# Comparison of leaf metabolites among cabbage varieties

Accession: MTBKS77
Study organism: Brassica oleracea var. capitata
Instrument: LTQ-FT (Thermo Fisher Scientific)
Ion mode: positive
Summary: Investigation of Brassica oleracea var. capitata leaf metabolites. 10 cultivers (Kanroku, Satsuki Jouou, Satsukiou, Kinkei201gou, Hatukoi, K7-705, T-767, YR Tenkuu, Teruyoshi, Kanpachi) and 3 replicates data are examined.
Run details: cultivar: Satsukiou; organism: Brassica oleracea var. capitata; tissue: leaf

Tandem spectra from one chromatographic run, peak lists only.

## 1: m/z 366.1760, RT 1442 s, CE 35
(105.011,0.049)
(127.011,0.077)
(167.031,0.046)
(203.095,0.068)
(209.186,0.215)
(231.072,0.173)
(249.036,0.326)
(269.283,0.391)
(275.921,0.051)
(295.170,0.734)
(303.090,0.073)
(312.278,0.078)
(313.084,1.000)
(321.074,0.057)
(330.927,0.912)
(348.182,0.101)
(351.157,0.078)
(352.344,0.060)

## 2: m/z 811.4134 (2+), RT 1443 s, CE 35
(666.123,0.174)
(680.133,0.747)
(680.978,0.144)
(722.657,0.197)
(728.132,0.069)
(736.346,0.678)
(736.982,1.000)
(788.153,0.273)
(789.000,0.073)
(793.211,0.105)
(793.845,0.068)
(801.738,0.080)
(994.505,0.095)
(1065.503,0.107)
(1066.540,0.070)
(1164.569,0.239)
(1165.618,0.170)
(1222.617,0.069)

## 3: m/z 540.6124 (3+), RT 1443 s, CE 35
(176.310,0.169)
(285.117,0.228)
(362.905,0.483)
(378.694,0.262)
(383.145,0.374)
(408.175,0.193)
(411.077,0.328)
(437.925,0.237)
(459.731,0.267)
(475.151,0.511)
(488.766,0.397)
(494.234,0.290)
(497.319,1.000)
(512.344,0.292)
(523.240,0.447)
(524.797,0.233)
(736.094,0.435)
(1065.263,0.186)

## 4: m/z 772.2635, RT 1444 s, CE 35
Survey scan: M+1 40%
(351.048,0.099)
(368.972,0.353)
(530.944,1.000)

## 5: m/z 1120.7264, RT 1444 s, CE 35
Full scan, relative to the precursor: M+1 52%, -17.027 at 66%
(538.632,0.439)
(765.490,0.368)
(780.770,0.301)
(829.397,0.391)
(870.182,0.895)
(879.626,0.527)
(915.502,0.317)
(932.509,0.402)
(964.436,0.551)
(973.608,0.302)
(976.251,0.316)
(990.083,1.000)
(1007.642,0.486)
(1010.413,0.730)
(1020.103,0.705)
(1046.925,0.503)
(1084.165,0.445)
(1093.476,0.533)

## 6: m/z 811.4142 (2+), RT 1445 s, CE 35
(666.094,0.149)
(680.106,0.483)
(680.907,0.088)
(722.633,0.136)
(727.644,0.041)
(736.586,1.000)
(737.472,0.171)
(787.810,0.088)
(788.500,0.121)
(793.201,0.052)
(794.009,0.051)
(801.714,0.059)
(1065.517,0.071)
(1066.493,0.042)
(1164.539,0.129)
(1165.592,0.122)
(1221.533,0.072)
(1222.576,0.047)

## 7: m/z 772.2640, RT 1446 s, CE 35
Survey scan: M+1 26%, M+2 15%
(351.226,0.077)
(369.074,0.322)
(530.906,1.000)

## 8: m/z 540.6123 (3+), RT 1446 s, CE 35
(284.392,0.061)
(310.852,0.070)
(323.221,0.088)
(341.445,0.074)
(352.327,0.102)
(367.355,0.071)
(420.404,0.085)
(482.504,0.062)
(491.925,0.083)
(492.891,0.075)
(510.330,0.067)
(513.446,0.051)
(522.353,0.084)
(523.443,0.093)
(525.596,0.285)
(565.944,0.044)
(736.513,1.000)
(1221.968,0.070)

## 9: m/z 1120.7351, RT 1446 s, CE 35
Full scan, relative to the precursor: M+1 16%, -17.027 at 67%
(428.188,0.260)
(531.067,0.437)
(781.552,0.266)
(864.292,0.324)
(882.026,0.189)
(910.232,0.254)
(957.172,0.225)
(958.283,0.298)
(964.982,0.202)
(982.633,0.303)
(989.950,1.000)
(994.712,0.696)
(1007.827,0.244)
(1038.540,0.194)
(1062.654,0.281)
(1072.210,0.271)
(1077.622,0.746)
(1102.238,0.353)

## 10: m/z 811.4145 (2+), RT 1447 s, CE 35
(666.141,0.210)
(680.087,0.747)
(680.981,0.132)
(722.611,0.197)
(727.679,0.067)
(736.286,0.982)
(737.011,1.000)
(787.786,0.168)
(788.551,0.196)
(793.202,0.139)
(794.183,0.066)
(801.790,0.114)
(1065.465,0.138)
(1066.536,0.080)
(1164.523,0.286)
(1165.541,0.175)
(1221.595,0.104)
(1222.599,0.088)

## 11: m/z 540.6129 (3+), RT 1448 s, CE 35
(172.289,0.404)
(284.681,0.400)
(327.329,0.540)
(353.274,0.569)
(361.023,0.455)
(377.902,0.317)
(407.436,0.486)
(409.776,0.234)
(412.033,0.473)
(449.231,0.516)
(471.946,1.000)
(495.824,0.372)
(496.684,0.409)
(506.530,0.435)
(522.438,0.808)
(736.416,0.554)
(796.575,0.647)
(836.253,0.245)

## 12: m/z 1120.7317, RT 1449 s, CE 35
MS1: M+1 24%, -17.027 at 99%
(473.436,0.157)
(526.199,0.171)
(651.398,0.193)
(760.456,0.156)
(765.493,0.193)
(766.363,0.232)
(838.025,0.220)
(878.088,0.472)
(879.267,0.137)
(890.010,0.330)
(940.151,0.204)
(948.849,0.236)
(990.257,0.341)
(1007.759,1.000)
(1034.833,0.138)
(1046.249,0.192)
(1077.952,0.172)
(1093.803,0.847)

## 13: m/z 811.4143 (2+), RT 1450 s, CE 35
(666.099,0.107)
(680.115,0.421)
(680.945,0.089)
(722.750,0.132)
(736.678,1.000)
(737.593,0.167)
(787.859,0.065)
(788.591,0.153)
(793.210,0.070)
(794.070,0.049)
(801.776,0.044)
(1065.598,0.058)
(1164.579,0.115)
(1165.615,0.104)
(1221.653,0.044)
(1222.618,0.047)

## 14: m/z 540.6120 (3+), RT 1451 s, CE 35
(341.136,0.041)
(366.369,0.067)
(427.107,0.051)
(475.536,0.048)
(485.160,0.041)
(497.815,0.091)
(509.485,0.105)
(525.511,0.117)
(626.119,0.164)
(680.006,0.112)
(736.697,1.000)

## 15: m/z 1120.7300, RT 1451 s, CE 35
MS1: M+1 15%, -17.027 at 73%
(605.438,0.323)
(765.738,0.450)
(766.686,0.365)
(819.500,0.307)
(889.878,0.471)
(908.586,0.408)
(948.751,0.571)
(964.662,0.284)
(970.066,0.386)
(973.614,0.248)
(990.010,0.667)
(993.147,0.560)
(1007.667,0.948)
(1010.389,0.247)
(1021.536,0.674)
(1049.338,0.239)
(1062.926,0.623)
(1093.657,1.000)

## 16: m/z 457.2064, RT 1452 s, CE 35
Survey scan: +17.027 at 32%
(133.146,0.055)
(191.117,0.364)
(208.991,0.119)
(420.910,0.216)
(438.943,1.000)

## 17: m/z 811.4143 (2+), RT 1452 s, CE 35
(666.087,0.192)
(680.063,0.706)
(681.031,0.126)
(722.671,0.191)
(728.094,0.077)
(736.349,0.836)
(737.005,1.000)
(788.087,0.290)
(793.239,0.085)
(801.827,0.089)
(994.429,0.064)
(1065.544,0.082)
(1066.534,0.088)
(1164.507,0.240)
(1165.576,0.161)
(1166.563,0.067)
(1221.543,0.081)
(1222.541,0.080)

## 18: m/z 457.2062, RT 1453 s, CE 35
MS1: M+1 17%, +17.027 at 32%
(133.178,0.055)
(191.231,0.334)
(209.044,0.111)
(403.114,0.070)
(420.979,0.207)
(439.023,1.000)

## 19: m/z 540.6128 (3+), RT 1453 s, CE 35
(365.319,0.054)
(428.372,0.047)
(440.135,0.130)
(456.011,0.052)
(457.199,0.077)
(466.964,0.054)
(481.041,0.066)
(488.337,0.103)
(491.285,0.181)
(498.258,0.056)
(509.623,0.052)
(523.228,0.233)
(524.155,0.044)
(532.266,0.176)
(582.931,0.185)
(681.544,0.066)
(736.539,1.000)
(808.644,0.046)

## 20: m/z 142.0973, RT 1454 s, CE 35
(95.998,0.255)
(97.124,0.404)
(98.125,1.000)
(101.126,0.160)
(115.090,0.058)
(124.096,0.860)
(129.934,0.269)
(140.007,0.064)

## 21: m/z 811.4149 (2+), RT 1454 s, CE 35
(666.055,0.101)
(680.134,0.462)
(681.055,0.107)
(722.778,0.105)
(736.702,1.000)
(737.526,0.204)
(788.183,0.162)
(788.875,0.042)
(793.914,0.059)
(1065.478,0.066)
(1066.423,0.070)
(1164.528,0.117)
(1165.542,0.156)
(1166.495,0.048)
(1222.574,0.072)

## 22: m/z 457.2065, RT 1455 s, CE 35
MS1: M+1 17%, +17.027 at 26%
(191.242,0.390)
(209.079,0.165)
(421.102,0.281)
(438.890,1.000)

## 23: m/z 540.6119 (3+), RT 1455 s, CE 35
(159.071,0.109)
(244.636,0.617)
(290.653,0.238)
(309.271,0.608)
(315.090,0.164)
(335.456,0.302)
(359.319,0.396)
(367.519,0.250)
(444.206,0.167)
(464.964,0.232)
(472.027,0.224)
(506.728,0.697)
(522.009,0.641)
(522.985,0.685)
(525.742,0.448)
(724.587,0.559)
(736.280,1.000)
(736.972,0.545)

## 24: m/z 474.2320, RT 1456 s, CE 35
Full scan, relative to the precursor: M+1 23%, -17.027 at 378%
(151.069,0.099)
(248.071,0.192)
(327.164,0.055)
(349.800,0.260)
(362.441,0.179)
(366.295,0.115)
(383.733,0.227)
(395.814,0.058)
(408.806,0.243)
(414.889,0.175)
(417.841,0.129)
(419.704,0.094)
(426.220,0.413)
(438.200,0.414)
(447.048,0.209)
(456.308,1.000)
(457.079,0.359)
(459.903,0.083)

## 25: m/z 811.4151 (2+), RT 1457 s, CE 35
(666.134,0.113)
(680.194,0.505)
(722.426,0.099)
(723.189,0.040)
(736.590,1.000)
(737.418,0.197)
(788.096,0.180)
(789.001,0.057)
(793.069,0.057)
(794.025,0.059)
(801.765,0.051)
(1065.490,0.066)
(1066.442,0.041)
(1164.524,0.168)
(1165.543,0.092)
(1221.534,0.064)
(1222.638,0.052)

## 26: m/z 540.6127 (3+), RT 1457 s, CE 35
(181.080,0.579)
(310.353,0.465)
(327.358,0.231)
(349.204,1.000)
(389.037,0.503)
(419.234,0.323)
(430.826,0.195)
(432.884,0.389)
(444.158,0.146)
(455.233,0.375)
(463.292,0.321)
(472.058,0.197)
(475.193,0.220)
(496.361,0.352)
(522.770,0.256)
(529.458,0.386)
(735.777,0.108)
(937.533,0.323)

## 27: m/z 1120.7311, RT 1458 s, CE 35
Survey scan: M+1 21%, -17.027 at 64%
(666.272,0.157)
(684.265,0.135)
(785.634,0.354)
(819.692,0.180)
(847.478,0.399)
(879.197,0.154)
(911.832,0.214)
(930.555,0.135)
(948.623,0.152)
(990.122,0.134)
(994.685,0.162)
(1002.518,0.152)
(1007.503,0.193)
(1008.442,0.194)
(1063.236,1.000)
(1084.243,0.449)
(1088.746,0.292)
(1093.531,0.258)

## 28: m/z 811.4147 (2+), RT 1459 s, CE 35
(666.203,0.105)
(680.117,0.519)
(681.002,0.118)
(722.700,0.105)
(728.073,0.053)
(736.639,1.000)
(737.455,0.184)
(788.205,0.186)
(793.304,0.049)
(794.132,0.072)
(994.373,0.044)
(1065.496,0.054)
(1066.535,0.045)
(1164.559,0.122)
(1165.519,0.129)
(1166.636,0.064)
(1221.597,0.057)
(1222.615,0.053)

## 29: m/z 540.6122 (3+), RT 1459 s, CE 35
(159.178,0.189)
(171.217,0.455)
(257.042,0.292)
(262.548,0.241)
(308.094,0.259)
(310.105,0.236)
(315.291,0.416)
(337.154,0.184)
(407.553,0.168)
(412.446,0.215)
(421.329,0.179)
(456.481,0.333)
(471.811,0.175)
(495.247,0.454)
(504.067,0.296)
(522.168,0.191)
(736.387,1.000)
(936.733,0.320)

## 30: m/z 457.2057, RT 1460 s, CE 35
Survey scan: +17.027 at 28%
(191.162,0.428)
(208.992,0.292)
(285.292,0.052)
(421.224,0.185)
(438.974,1.000)
(441.036,0.045)

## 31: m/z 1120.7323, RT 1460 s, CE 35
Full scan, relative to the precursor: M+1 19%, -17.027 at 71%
(592.572,0.156)
(623.080,0.209)
(765.615,0.159)
(795.618,0.170)
(798.610,0.148)
(836.912,0.180)
(851.637,0.391)
(877.961,0.421)
(879.667,0.210)
(889.910,0.262)
(903.657,0.179)
(948.861,0.206)
(990.333,0.656)
(1008.385,0.225)
(1036.800,0.122)
(1049.341,0.213)
(1077.945,0.214)
(1093.542,1.000)

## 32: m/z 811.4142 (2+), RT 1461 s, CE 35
(666.126,0.151)
(680.101,0.458)
(680.982,0.094)
(722.342,0.060)
(723.185,0.073)
(727.702,0.050)
(736.589,1.000)
(737.451,0.200)
(787.849,0.098)
(788.570,0.116)
(793.593,0.071)
(801.814,0.057)
(1065.458,0.071)
(1066.558,0.044)
(1164.521,0.170)
(1165.582,0.114)
(1221.551,0.067)
(1222.615,0.051)

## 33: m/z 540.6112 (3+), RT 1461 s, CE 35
(227.269,0.414)
(274.268,0.243)
(285.136,0.120)
(303.340,0.172)
(349.141,0.154)
(355.884,1.000)
(418.004,0.273)
(423.377,0.134)
(442.379,0.341)
(459.175,0.308)
(460.123,0.132)
(472.303,0.256)
(491.854,0.182)
(505.947,0.232)
(508.014,0.214)
(522.322,0.500)
(523.262,0.495)
(736.314,0.366)

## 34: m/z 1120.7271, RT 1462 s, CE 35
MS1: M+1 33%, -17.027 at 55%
(733.586,0.402)
(777.597,0.236)
(784.271,0.708)
(789.085,0.654)
(863.636,0.247)
(878.100,0.513)
(940.344,0.645)
(976.474,0.249)
(990.010,0.851)
(992.861,0.515)
(1007.792,1.000)
(1010.633,0.618)
(1022.127,0.211)
(1084.344,0.224)
(1088.472,0.734)
(1090.172,0.459)
(1093.594,0.955)
(1102.802,0.352)

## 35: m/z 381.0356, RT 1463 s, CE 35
(311.969,0.302)
(312.952,1.000)

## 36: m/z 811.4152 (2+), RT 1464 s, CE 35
(666.232,0.117)
(680.157,0.656)
(681.032,0.092)
(722.389,0.103)
(723.105,0.137)
(727.749,0.049)
(736.331,0.504)
(737.029,1.000)
(787.931,0.098)
(788.603,0.151)
(793.265,0.061)
(794.012,0.067)
(1065.493,0.087)
(1066.453,0.084)
(1164.637,0.155)
(1165.570,0.189)
(1221.574,0.082)
(1222.550,0.063)

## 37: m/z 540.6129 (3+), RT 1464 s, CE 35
(308.423,0.352)
(327.375,0.451)
(335.433,0.545)
(341.140,0.731)
(353.581,0.324)
(409.016,0.841)
(424.272,0.407)
(439.408,0.596)
(472.136,0.445)
(483.492,0.646)
(490.731,0.406)
(509.386,0.744)
(521.985,0.974)
(523.244,0.567)
(531.353,0.862)
(611.617,0.476)
(736.291,1.000)
(872.749,0.363)

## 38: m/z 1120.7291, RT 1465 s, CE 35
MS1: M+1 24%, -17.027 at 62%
(373.988,0.646)
(720.378,0.493)
(740.514,0.441)
(768.818,0.429)
(805.593,0.733)
(821.783,0.702)
(878.470,0.849)
(911.482,0.726)
(948.643,0.402)
(958.299,0.708)
(990.053,0.780)
(1007.751,1.000)
(1010.381,0.709)
(1045.243,0.877)
(1077.645,0.535)
(1090.503,0.514)
(1093.472,0.887)
(1094.194,0.440)

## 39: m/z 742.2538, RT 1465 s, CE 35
(321.239,0.191)
(339.071,0.445)
(500.977,1.000)
(530.794,0.073)
(580.568,0.074)
(592.250,0.129)
(596.405,0.076)
(606.387,0.145)
(607.466,0.173)
(625.519,0.072)
(635.128,0.086)
(655.724,0.333)
(660.611,0.087)
(683.880,0.190)
(693.513,0.197)
(706.472,0.142)
(724.162,0.624)
(727.758,0.111)

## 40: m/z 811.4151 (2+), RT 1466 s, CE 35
(666.126,0.135)
(680.074,0.472)
(681.006,0.087)
(722.606,0.140)
(728.093,0.047)
(736.617,1.000)
(737.439,0.200)
(788.180,0.186)
(793.556,0.083)
(801.748,0.046)
(994.452,0.045)
(1065.495,0.076)
(1066.497,0.050)
(1164.549,0.163)
(1165.543,0.102)
(1166.580,0.042)
(1221.586,0.065)
(1222.616,0.051)

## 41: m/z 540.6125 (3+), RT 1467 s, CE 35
(367.282,0.107)
(377.129,0.170)
(379.385,0.077)
(384.718,0.092)
(396.234,0.124)
(410.270,0.092)
(419.984,0.115)
(494.729,0.099)
(523.336,0.078)
(524.396,0.275)
(525.937,0.420)
(531.624,0.122)
(595.999,0.122)
(680.383,0.324)
(688.655,0.098)
(734.071,0.248)
(736.632,1.000)
(737.426,0.087)

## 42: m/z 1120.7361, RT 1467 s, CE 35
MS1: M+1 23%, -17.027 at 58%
(358.234,0.192)
(529.354,0.193)
(578.251,0.267)
(620.207,0.205)
(784.450,0.280)
(863.406,0.433)
(879.605,0.432)
(889.885,0.478)
(900.918,0.218)
(942.980,0.590)
(958.547,0.193)
(990.032,1.000)
(994.413,0.236)
(1004.194,0.245)
(1077.448,0.287)
(1084.322,0.160)
(1089.548,0.267)
(1093.718,0.970)

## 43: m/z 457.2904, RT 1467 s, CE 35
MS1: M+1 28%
(191.232,0.128)
(209.083,0.281)
(341.225,0.164)
(400.674,0.102)
(408.284,0.048)
(412.841,0.054)
(421.206,0.327)
(437.997,0.060)
(439.147,1.000)
(449.354,0.052)

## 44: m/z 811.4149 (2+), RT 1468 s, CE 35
(666.128,0.178)
(680.112,0.732)
(681.063,0.138)
(722.732,0.160)
(736.427,0.837)
(737.070,1.000)
(787.878,0.083)
(788.538,0.250)
(793.329,0.125)
(794.043,0.073)
(801.754,0.070)
(1065.541,0.074)
(1066.539,0.101)
(1164.595,0.161)
(1165.613,0.176)
(1166.627,0.087)
(1221.622,0.084)
(1222.577,0.094)

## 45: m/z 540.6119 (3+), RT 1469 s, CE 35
(206.418,0.320)
(335.522,0.400)
(385.052,0.272)
(411.816,0.399)
(456.315,0.214)
(476.423,0.588)
(485.685,0.467)
(490.600,0.627)
(492.978,0.295)
(494.552,0.398)
(496.201,0.577)
(508.719,0.691)
(515.014,1.000)
(522.760,0.708)
(528.580,0.782)
(529.663,0.905)
(607.691,0.494)
(736.409,0.571)

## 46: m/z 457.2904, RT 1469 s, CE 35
(207.987,0.095)
(209.090,0.248)
(227.143,0.072)
(275.031,0.071)
(325.932,0.065)
(339.006,0.061)
(341.264,0.211)
(363.314,0.072)
(395.095,0.061)
(407.701,0.083)
(411.501,0.135)
(412.309,0.135)
(413.714,0.075)
(420.905,0.254)
(430.375,0.059)
(439.195,1.000)
(440.426,0.082)
(442.323,0.137)

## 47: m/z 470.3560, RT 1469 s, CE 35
(290.245,0.504)
(331.342,0.688)
(346.994,0.466)
(348.975,0.809)
(357.133,0.419)
(370.728,0.723)
(383.426,0.822)
(393.947,0.402)
(399.202,0.439)
(410.747,0.387)
(423.874,0.340)
(425.182,0.752)
(429.025,0.598)
(439.900,0.474)
(452.210,1.000)
(453.265,0.401)
(460.564,0.694)
(461.529,0.784)

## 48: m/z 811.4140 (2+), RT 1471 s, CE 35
(666.132,0.148)
(680.092,0.542)
(680.945,0.114)
(722.669,0.131)
(727.705,0.067)
(736.630,1.000)
(737.464,0.235)
(788.168,0.211)
(789.074,0.052)
(793.198,0.065)
(794.007,0.056)
(802.166,0.049)
(1065.516,0.079)
(1066.456,0.048)
(1164.565,0.180)
(1165.598,0.127)
(1221.600,0.066)
(1222.604,0.049)

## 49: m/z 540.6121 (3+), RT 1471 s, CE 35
(309.989,0.836)
(349.026,0.479)
(361.257,0.907)
(368.975,0.259)
(410.795,0.226)
(440.465,0.981)
(472.022,1.000)
(477.536,0.281)
(484.723,0.278)
(488.208,0.379)
(496.739,0.604)
(503.198,0.653)
(511.450,0.249)
(512.453,0.635)
(522.390,0.813)
(523.202,0.420)
(582.690,0.570)
(737.134,0.874)

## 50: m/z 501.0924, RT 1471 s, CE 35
(243.025,0.093)
(372.026,1.000)
(426.044,0.047)

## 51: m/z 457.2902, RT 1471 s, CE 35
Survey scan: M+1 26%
(209.100,0.116)
(245.150,0.046)
(326.125,0.076)
(341.231,0.285)
(359.324,0.048)
(363.084,0.073)
(391.975,0.042)
(401.147,0.041)
(403.383,0.082)
(408.751,0.074)
(412.082,0.055)
(421.155,0.434)
(422.002,0.067)
(439.083,1.000)
(440.124,0.042)

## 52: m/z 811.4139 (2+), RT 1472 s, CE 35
(666.084,0.113)
(680.086,0.434)
(680.999,0.101)
(722.656,0.114)
(736.630,1.000)
(737.493,0.218)
(787.733,0.070)
(788.479,0.154)
(793.632,0.082)
(801.975,0.043)
(994.392,0.041)
(1065.496,0.061)
(1066.562,0.057)
(1164.581,0.154)
(1165.604,0.131)
(1221.636,0.057)
(1222.664,0.048)

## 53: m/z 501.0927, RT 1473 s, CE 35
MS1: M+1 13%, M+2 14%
(243.065,0.083)
(371.983,1.000)

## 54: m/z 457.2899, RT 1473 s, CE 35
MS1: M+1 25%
(209.125,0.079)
(226.966,0.044)
(318.884,0.041)
(341.145,0.256)
(396.987,0.044)
(403.238,0.062)
(406.264,0.057)
(412.806,0.101)
(421.140,0.397)
(439.141,1.000)
(441.968,0.059)

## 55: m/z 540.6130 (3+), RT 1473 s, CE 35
(194.275,0.219)
(211.954,0.380)
(221.276,0.314)
(259.026,0.481)
(260.457,0.119)
(310.125,0.069)
(327.300,0.294)
(343.120,0.202)
(361.374,0.047)
(399.393,0.154)
(421.248,0.161)
(426.298,0.286)
(482.345,0.092)
(522.168,0.615)
(736.531,1.000)

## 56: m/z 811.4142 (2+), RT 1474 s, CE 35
(665.827,0.071)
(666.529,0.065)
(680.056,0.472)
(681.013,0.096)
(722.685,0.139)
(736.607,1.000)
(737.455,0.187)
(788.103,0.198)
(789.036,0.040)
(793.198,0.077)
(794.110,0.047)
(801.722,0.066)
(1065.473,0.069)
(1164.560,0.137)
(1165.605,0.092)
(1221.573,0.067)
(1222.533,0.051)

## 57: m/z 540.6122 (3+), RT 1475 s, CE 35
(190.997,0.410)
(229.191,0.424)
(334.962,0.608)
(404.853,1.000)
(407.688,0.457)
(457.929,0.736)
(477.262,0.308)
(495.203,0.844)
(497.055,0.597)
(499.089,0.455)
(509.667,0.329)
(512.180,0.501)
(523.486,0.579)
(643.158,0.331)
(662.616,0.345)
(680.836,0.425)
(736.460,0.924)
(744.458,0.464)

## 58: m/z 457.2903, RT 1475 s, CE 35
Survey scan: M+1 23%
(191.161,0.098)
(208.916,0.065)
(245.113,0.055)
(341.160,0.291)
(352.749,0.044)
(381.306,0.108)
(383.340,0.040)
(403.090,0.064)
(404.383,0.041)
(411.026,0.045)
(411.765,0.087)
(421.208,0.423)
(438.260,0.182)
(439.162,1.000)
(441.230,0.060)
(447.494,0.043)

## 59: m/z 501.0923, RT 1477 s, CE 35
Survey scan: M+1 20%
(177.195,0.097)
(243.050,0.081)
(338.991,0.064)
(371.983,1.000)
(426.069,0.067)

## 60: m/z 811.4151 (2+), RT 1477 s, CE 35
(666.087,0.127)
(680.103,0.413)
(680.925,0.075)
(722.668,0.110)
(736.603,1.000)
(737.502,0.126)
(788.113,0.132)
(793.178,0.068)
(1065.541,0.069)
(1164.531,0.160)
(1165.604,0.081)
(1221.549,0.063)

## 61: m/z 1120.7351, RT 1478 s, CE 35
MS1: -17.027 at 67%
(445.392,0.144)
(532.635,0.219)
(651.592,0.323)
(666.120,0.265)
(701.479,0.203)
(765.766,0.178)
(777.773,0.165)
(835.835,0.211)
(879.253,0.170)
(889.953,0.179)
(931.970,0.304)
(990.118,0.246)
(994.882,0.604)
(1008.139,0.585)
(1010.479,0.741)
(1062.842,0.205)
(1077.790,0.165)
(1093.698,1.000)

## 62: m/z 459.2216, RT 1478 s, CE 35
(175.196,0.293)
(193.137,0.390)
(211.171,1.000)
(423.045,0.187)
(440.902,0.228)

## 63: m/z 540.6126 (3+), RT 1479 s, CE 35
(264.417,0.115)
(284.453,0.080)
(334.178,0.187)
(363.381,0.273)
(411.096,0.714)
(453.868,0.843)
(476.530,0.269)
(482.228,0.180)
(486.770,0.164)
(495.240,0.058)
(497.201,0.562)
(505.411,0.245)
(513.172,0.069)
(523.333,1.000)
(626.334,0.194)
(717.821,0.384)
(736.292,0.601)
(768.325,0.357)

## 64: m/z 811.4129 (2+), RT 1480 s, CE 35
(666.192,0.136)
(680.184,0.485)
(681.038,0.115)
(722.636,0.108)
(728.165,0.047)
(736.675,1.000)
(737.479,0.236)
(788.214,0.169)
(788.925,0.040)
(793.535,0.107)
(801.780,0.061)
(1065.456,0.040)
(1066.545,0.052)
(1164.494,0.132)
(1165.568,0.132)
(1166.661,0.045)
(1221.576,0.050)
(1222.585,0.072)

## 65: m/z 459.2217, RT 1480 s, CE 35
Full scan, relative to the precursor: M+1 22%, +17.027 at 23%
(193.170,0.491)
(211.200,1.000)
(422.870,0.197)
(440.180,0.041)
(441.018,0.133)

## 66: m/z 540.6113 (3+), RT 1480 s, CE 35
(326.990,0.041)
(373.142,0.051)
(375.693,0.058)
(442.310,0.201)
(449.482,0.043)
(456.341,0.086)
(491.751,0.417)
(496.171,0.060)
(509.618,0.093)
(679.801,0.158)
(728.457,0.153)
(736.384,1.000)
(736.987,0.615)

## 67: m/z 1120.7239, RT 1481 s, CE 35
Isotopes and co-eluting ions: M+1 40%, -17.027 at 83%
(607.346,0.168)
(651.634,0.208)
(706.328,0.212)
(765.521,0.158)
(828.878,0.176)
(878.020,0.197)
(935.369,0.233)
(958.660,0.219)
(964.333,0.180)
(990.024,0.176)
(1007.722,0.546)
(1010.653,0.218)
(1037.550,0.182)
(1049.603,0.222)
(1062.728,0.225)
(1084.311,0.169)
(1093.727,1.000)
(1102.369,0.197)

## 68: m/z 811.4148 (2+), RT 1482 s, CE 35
(666.111,0.134)
(680.071,0.475)
(680.934,0.142)
(722.670,0.142)
(736.644,1.000)
(737.477,0.219)
(788.226,0.182)
(793.223,0.058)
(793.943,0.044)
(801.790,0.044)
(1065.576,0.071)
(1066.553,0.051)
(1164.500,0.141)
(1165.559,0.125)
(1166.578,0.049)
(1222.626,0.064)

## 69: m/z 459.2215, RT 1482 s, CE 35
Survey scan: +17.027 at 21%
(175.135,0.219)
(193.109,0.331)
(211.112,1.000)
(423.030,0.135)
(440.952,0.153)

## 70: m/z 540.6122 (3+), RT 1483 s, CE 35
(186.121,0.332)
(223.193,0.193)
(263.540,0.173)
(323.494,0.422)
(327.153,0.316)
(379.545,0.213)
(393.920,0.375)
(396.360,0.219)
(408.974,0.187)
(456.624,0.246)
(460.531,0.345)
(484.813,0.750)
(507.686,0.450)
(509.969,0.462)
(525.044,0.205)
(671.382,1.000)
(679.833,0.957)
(736.425,0.902)

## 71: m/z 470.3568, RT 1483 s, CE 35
(315.276,0.593)
(341.227,0.466)
(353.312,0.286)
(364.858,0.434)
(371.003,0.260)
(379.974,0.189)
(387.455,0.257)
(396.172,0.305)
(397.457,0.200)
(410.163,0.213)
(414.051,0.348)
(425.344,0.339)
(429.250,0.457)
(432.699,0.188)
(451.995,1.000)
(453.274,0.656)
(454.919,0.609)
(456.234,0.196)

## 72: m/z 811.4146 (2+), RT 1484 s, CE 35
(666.176,0.125)
(679.805,0.215)
(680.491,0.414)
(722.806,0.085)
(736.658,1.000)
(737.458,0.261)
(788.222,0.184)
(788.922,0.051)
(793.549,0.099)
(801.768,0.064)
(994.422,0.042)
(1065.443,0.057)
(1066.493,0.050)
(1164.551,0.135)
(1165.556,0.129)
(1166.502,0.045)
(1221.642,0.053)
(1222.679,0.063)

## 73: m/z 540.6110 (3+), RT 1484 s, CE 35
(222.960,0.111)
(276.175,0.113)
(327.242,0.215)
(391.117,0.568)
(446.003,0.224)
(448.915,0.162)
(450.662,1.000)
(459.913,0.216)
(471.969,0.160)
(485.385,0.277)
(496.825,0.297)
(509.116,0.290)
(522.388,0.545)
(525.671,0.366)
(576.475,0.247)
(736.360,0.638)
(757.322,0.192)
(1065.759,0.470)

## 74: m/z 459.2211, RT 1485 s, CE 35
(191.125,0.045)
(193.075,0.416)
(211.201,1.000)
(333.134,0.058)
(371.036,0.068)
(423.026,0.150)
(441.040,0.241)
(449.672,0.053)
